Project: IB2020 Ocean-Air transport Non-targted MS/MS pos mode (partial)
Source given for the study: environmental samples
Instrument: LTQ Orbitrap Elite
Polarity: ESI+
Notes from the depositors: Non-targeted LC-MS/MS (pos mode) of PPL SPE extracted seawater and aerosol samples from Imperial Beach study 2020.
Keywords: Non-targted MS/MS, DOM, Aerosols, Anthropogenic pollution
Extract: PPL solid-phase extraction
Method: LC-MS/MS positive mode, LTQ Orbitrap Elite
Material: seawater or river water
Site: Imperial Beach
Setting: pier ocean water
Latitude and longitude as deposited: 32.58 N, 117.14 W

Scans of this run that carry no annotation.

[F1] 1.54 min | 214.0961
DOMINANT: 126.0430 | MAJOR: 214.0961 | MINOR: 135.0484; 192.0823; 147.0664; 117.0375 | TRACE: 207.0531; 89.0591; 133.0849

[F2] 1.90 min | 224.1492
DOMINANT: 206.0795 | MAJOR: 178.0855; 206.1144; 206.0429; 196.0964 | MINOR: 162.0543; 206.1531; 188.1067; 178.0489; 180.1019

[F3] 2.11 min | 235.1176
DOMINANT: 217.0962; 151.0381 | MAJOR: 111.0530 | MINOR: 216.9611; 203.0818; 217.1335; 207.1136; 175.0748; 189.1266; 218.0810

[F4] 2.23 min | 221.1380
DOMINANT: 165.0538; 179.1059 | MINOR: 203.1030; 203.0827; 161.0954; 175.1105; 215.0487; 175.0746; 203.1185; 193.1214

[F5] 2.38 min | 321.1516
DOMINANT: 321.1507; 303.1405 | MINOR: 304.1440

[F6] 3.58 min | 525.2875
DOMINANT: 525.2863 | TRACE: 394.2134

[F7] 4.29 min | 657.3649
DOMINANT: 657.3648

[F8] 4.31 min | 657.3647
DOMINANT: 657.3635 | TRACE: 657.5010; 657.4608

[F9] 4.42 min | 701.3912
DOMINANT: 701.3898 | TRACE: 701.5406; 701.4934

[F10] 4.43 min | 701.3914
DOMINANT: 701.3898 | TRACE: 701.4941

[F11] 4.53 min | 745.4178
DOMINANT: 745.4159 | TRACE: 745.5831

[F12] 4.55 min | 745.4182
DOMINANT: 745.4153 | TRACE: 745.5825; 745.5283

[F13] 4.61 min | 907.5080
DOMINANT: 907.5044 | TRACE: 907.6573; 907.7265

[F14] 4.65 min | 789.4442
DOMINANT: 789.4407 | TRACE: 789.5638; 789.6218

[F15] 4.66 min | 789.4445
DOMINANT: 789.4415 | TRACE: 789.5651; 789.6227

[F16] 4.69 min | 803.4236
DOMINANT: 803.4202 | TRACE: 363.1607; 407.1864; 319.1353; 451.2132; 463.2509; 275.1083; 495.2399; 364.1648; 419.2212

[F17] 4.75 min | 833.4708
DOMINANT: 833.4681 | TRACE: 833.6655

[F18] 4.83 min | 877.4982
DOMINANT: 877.4937

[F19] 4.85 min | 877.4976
DOMINANT: 877.4933 | TRACE: 877.7056

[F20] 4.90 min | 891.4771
DOMINANT: 891.4720 | TRACE: 451.2117; 363.1593; 495.2392; 407.1862; 539.2645; 507.2732

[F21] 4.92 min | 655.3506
DOMINANT: 655.3479

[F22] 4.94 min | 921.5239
DOMINANT: 921.5198 | TRACE: 921.6800; 921.7487

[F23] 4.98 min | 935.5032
DOMINANT: 935.4990 | TRACE: 495.2397; 407.1868; 363.1606; 451.2120; 539.2578; 452.2143; 463.2460; 507.2724; 551.2950

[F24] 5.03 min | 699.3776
DOMINANT: 699.3738

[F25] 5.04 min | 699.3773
DOMINANT: 699.3731 | TRACE: 393.2087

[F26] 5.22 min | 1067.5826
DOMINANT: 1067.5770 | TRACE: 495.2393; 583.2869; 539.2690; 451.2159; 269.2523; 419.7460; 182.8410; 931.9721; 407.1843

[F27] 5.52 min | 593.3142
DOMINANT: 593.3118

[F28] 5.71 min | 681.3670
DOMINANT: 681.3636

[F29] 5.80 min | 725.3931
DOMINANT: 725.3903

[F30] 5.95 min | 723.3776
DOMINANT: 723.3738 | MAJOR: 569.3114 | TRACE: 570.3117; 261.7904

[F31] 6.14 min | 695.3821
DOMINANT: 695.3792 | TRACE: 695.5291; 695.4816

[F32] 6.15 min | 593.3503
DOMINANT: 593.3479

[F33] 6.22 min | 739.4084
DOMINANT: 739.4056

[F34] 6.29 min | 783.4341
DOMINANT: 783.4312 | TRACE: 783.5525; 783.6107

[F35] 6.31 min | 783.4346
DOMINANT: 783.4313

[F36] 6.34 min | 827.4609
DOMINANT: 827.4571 | TRACE: 827.6516; 827.5934

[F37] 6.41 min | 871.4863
DOMINANT: 871.4824 | TRACE: 871.6916; 871.6307

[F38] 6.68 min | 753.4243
DOMINANT: 753.4213 | TRACE: 753.5901

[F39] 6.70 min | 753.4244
DOMINANT: 753.4205 | TRACE: 184.0719

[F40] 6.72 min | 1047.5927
DOMINANT: 1047.5869 | TRACE: 1047.7750; 1047.8643

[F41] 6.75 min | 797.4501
DOMINANT: 797.4476 | TRACE: 404.4107

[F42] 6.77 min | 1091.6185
DOMINANT: 1091.6128 | TRACE: 507.2780; 801.3289; 81.0904; 716.5640; 752.0638; 149.1956; 274.0723

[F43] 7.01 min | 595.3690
DOMINANT: 243.1579 | MAJOR: 559.3043; 559.3817; 456.5435; 170.0366; 564.1567; 558.0764 | MINOR: 64.0480; 364.3785; 91.1119

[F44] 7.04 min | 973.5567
DOMINANT: 973.5504 | TRACE: 457.9136; 196.7977; 575.1261; 100.0969; 224.7857; 120.1226; 74.8891; 237.0368; 104.0958

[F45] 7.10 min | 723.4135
DOMINANT: 723.4111

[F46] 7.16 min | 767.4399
DOMINANT: 767.4361

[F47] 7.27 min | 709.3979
DOMINANT: 709.3950

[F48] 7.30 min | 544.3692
DOMINANT: 199.1321 | MINOR: 213.1478 | TRACE: 386.4438; 223.0618; 204.1565; 398.1820; 109.9842; 143.0339; 462.9906; 502.9278

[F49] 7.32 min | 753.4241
DOMINANT: 753.4208 | TRACE: 753.5899

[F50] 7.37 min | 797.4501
DOMINANT: 797.4468 | TRACE: 797.5727; 797.6299

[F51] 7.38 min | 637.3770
DOMINANT: 637.3746

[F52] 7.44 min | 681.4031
DOMINANT: 681.4002

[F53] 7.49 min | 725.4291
DOMINANT: 725.4262

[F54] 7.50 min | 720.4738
DOMINANT: 199.1320 | MINOR: 351.7553; 659.7745; 398.1681; 699.6805; 435.0613; 231.8034; 703.7751; 202.2549; 166.1281

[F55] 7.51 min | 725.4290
DOMINANT: 725.4260 | TRACE: 507.2775

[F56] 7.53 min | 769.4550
DOMINANT: 769.4522 | TRACE: 769.6254

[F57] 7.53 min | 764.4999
DOMINANT: 199.1317 | MINOR: 141.8499; 61.0813

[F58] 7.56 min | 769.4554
DOMINANT: 769.4519 | TRACE: 769.6249; 769.5746

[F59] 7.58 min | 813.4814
DOMINANT: 813.4774 | TRACE: 813.6088; 813.6663

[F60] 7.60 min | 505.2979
DOMINANT: 505.2947 | MAJOR: 504.2811

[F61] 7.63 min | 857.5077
DOMINANT: 857.5043 | TRACE: 321.2405; 199.1310; 133.0850; 89.0588; 215.1265; 549.3033; 532.6555; 208.2495; 760.4752

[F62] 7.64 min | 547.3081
DOMINANT: 547.3052

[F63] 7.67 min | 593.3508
DOMINANT: 593.3474 | MINOR: 592.3317

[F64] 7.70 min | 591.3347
DOMINANT: 591.3315

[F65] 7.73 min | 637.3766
DOMINANT: 636.3611; 637.3683

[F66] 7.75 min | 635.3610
DOMINANT: 635.3572

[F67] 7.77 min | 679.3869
DOMINANT: 679.3848

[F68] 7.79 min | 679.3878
DOMINANT: 679.3957 | TRACE: 679.5597

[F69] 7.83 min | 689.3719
DOMINANT: 689.3670 | TRACE: 518.2976

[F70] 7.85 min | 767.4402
DOMINANT: 767.4384 | TRACE: 505.9406; 149.9931; 252.2940; 126.0786; 237.8385; 183.2015; 273.0486; 425.4472; 213.1308

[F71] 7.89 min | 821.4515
DOMINANT: 821.4438 | TRACE: 347.3940; 205.0943; 553.3204; 337.0039; 138.9837; 189.0913; 631.8038; 298.1822; 467.2321

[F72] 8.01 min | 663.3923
DOMINANT: 663.3896

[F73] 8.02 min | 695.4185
DOMINANT: 695.4158

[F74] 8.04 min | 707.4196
DOMINANT: 707.4154 | TRACE: 706.4020

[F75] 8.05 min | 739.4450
DOMINANT: 739.4406 | TRACE: 348.7002; 439.7339; 147.0793; 185.0309; 129.0355; 535.2535; 415.8541; 174.9105; 194.7781

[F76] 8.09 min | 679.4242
DOMINANT: 679.4210

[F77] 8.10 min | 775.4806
DOMINANT: 775.4772 | TRACE: 119.0276; 439.7103; 197.1922

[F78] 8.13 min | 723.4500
DOMINANT: 723.4454 | MAJOR: 722.4343

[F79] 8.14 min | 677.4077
DOMINANT: 677.4064 | TRACE: 549.2787; 463.2470

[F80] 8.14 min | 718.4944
DOMINANT: 544.3008 | MAJOR: 253.2744; 661.6517; 689.4256; 426.4916; 71.8940; 387.2224; 347.0985; 681.6860; 329.7556

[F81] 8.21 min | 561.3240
DOMINANT: 561.3221

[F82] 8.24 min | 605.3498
DOMINANT: 605.3473

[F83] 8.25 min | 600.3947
DOMINANT: 239.0640; 60.9636; 140.9927; 124.9565; 421.9062; 188.0350; 483.8816; 559.3538; 331.2434; 287.9302

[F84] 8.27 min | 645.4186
DOMINANT: 645.4152 | TRACE: 645.5495

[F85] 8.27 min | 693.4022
DOMINANT: 693.3987 | TRACE: 463.2485

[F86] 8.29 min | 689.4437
DOMINANT: 689.4418

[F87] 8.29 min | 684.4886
DOMINANT: 323.2566 | MINOR: 487.4485; 281.1990; 598.0812; 556.3008; 145.1578; 87.0094; 634.6360; 211.1653; 61.9853

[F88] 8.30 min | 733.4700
DOMINANT: 733.4669 | TRACE: 279.1904; 242.0833; 390.1633; 100.8787; 675.7283; 279.8009; 662.3412; 216.9205; 582.1941

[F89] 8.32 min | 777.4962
DOMINANT: 777.4931 | TRACE: 664.8456; 318.2099; 315.8669; 472.1993; 52.9878; 423.9572; 62.0043; 152.8510; 194.1606

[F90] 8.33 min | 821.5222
DOMINANT: 821.5196 | TRACE: 507.2715

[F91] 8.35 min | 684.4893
DOMINANT: 323.2567 | MINOR: 622.5149; 161.8327; 422.3022; 218.0733

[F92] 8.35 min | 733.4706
DOMINANT: 733.4670

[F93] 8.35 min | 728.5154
DOMINANT: 323.2567 | MAJOR: 657.2393; 505.7637; 629.9032 | MINOR: 232.7628; 125.8830; 564.3871; 111.0599; 716.6982; 542.5981

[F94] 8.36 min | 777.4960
DOMINANT: 777.4930 | TRACE: 777.6144; 777.6698

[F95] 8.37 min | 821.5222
DOMINANT: 821.5192 | TRACE: 507.2756

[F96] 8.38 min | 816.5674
DOMINANT: 323.2562 | MINOR: 133.0847; 89.0589 | TRACE: 305.2459; 253.0133; 217.9210

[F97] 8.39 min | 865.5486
DOMINANT: 865.5450 | TRACE: 865.7542

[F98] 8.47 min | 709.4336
DOMINANT: 709.4307 | TRACE: 463.2474

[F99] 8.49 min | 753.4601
DOMINANT: 753.4559 | TRACE: 490.1291; 79.9660; 717.9899; 429.6635; 425.3971

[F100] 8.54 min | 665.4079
DOMINANT: 665.4050 | TRACE: 521.2905; 522.2935; 184.0736; 73.9709

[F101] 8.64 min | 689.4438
DOMINANT: 689.4411 | TRACE: 589.3522

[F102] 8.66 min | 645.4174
DOMINANT: 645.4147 | TRACE: 545.3206

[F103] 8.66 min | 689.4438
DOMINANT: 689.4405 | TRACE: 597.2292; 590.3528; 100.1063; 82.0132; 286.8425; 64.9331; 76.9359; 583.2738; 508.2636

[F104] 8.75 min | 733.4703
DOMINANT: 733.4671

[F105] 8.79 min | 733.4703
DOMINANT: 733.4662 | TRACE: 437.2282; 706.2509; 436.2177; 550.6614; 174.1754; 124.0895; 104.9195; 116.1176; 54.9563

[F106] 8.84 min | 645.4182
DOMINANT: 645.4155 | TRACE: 347.1639; 349.1794; 503.2754

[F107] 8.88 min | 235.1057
DOMINANT: 235.1052 | MAJOR: 151.0384 | MINOR: 111.0530 | TRACE: 152.0416

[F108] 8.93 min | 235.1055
DOMINANT: 235.1053 | MAJOR: 151.0384 | MINOR: 111.0530

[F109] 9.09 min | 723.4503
DOMINANT: 723.4465 | TRACE: 67.0169; 210.8491; 189.9378; 620.7215; 134.8984; 642.2437; 170.9480; 376.6654; 514.6724

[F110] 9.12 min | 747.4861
DOMINANT: 747.4828 | TRACE: 419.2231

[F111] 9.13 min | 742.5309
DOMINANT: 323.2569 | MAJOR: 298.3423; 256.9234; 364.9747; 285.2048 | MINOR: 325.0616; 121.9363; 170.0579; 343.3220; 270.9844

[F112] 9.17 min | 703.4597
DOMINANT: 703.4580; 674.4443 | MAJOR: 675.4440; 673.4382; 676.4453 | MINOR: 402.9889; 495.4027; 550.4950; 259.8490; 491.1257

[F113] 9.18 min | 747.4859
DOMINANT: 747.4820 | MINOR: 719.4756 | TRACE: 717.4631; 455.6702; 455.1953; 501.5140; 248.8204; 334.2001; 302.9431; 461.0983

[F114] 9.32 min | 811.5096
DOMINANT: 683.3928 | MAJOR: 775.4745 | MINOR: 104.1065; 336.2240; 75.9549; 168.8822; 66.8949; 518.1661; 114.0414; 644.0502

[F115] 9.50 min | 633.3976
DOMINANT: 617.3840 | MINOR: 560.8232; 376.8330; 549.3707; 273.9270; 215.9265; 332.7305; 71.9294; 71.9925; 92.0660

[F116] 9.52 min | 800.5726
DOMINANT: 104.1061; 175.8654; 257.7264; 588.8275; 323.1896; 332.8972; 573.0751

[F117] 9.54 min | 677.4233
DOMINANT: 661.4045 | MAJOR: 77.8813; 229.1567; 181.7849; 264.9785; 315.0524; 86.8970; 57.8879; 111.9673; 58.9770

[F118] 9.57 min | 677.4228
DOMINANT: 661.4050 | MAJOR: 255.8045; 450.9981; 454.4326; 419.8937; 88.0214; 359.0575; 124.0063; 126.0649; 92.9661
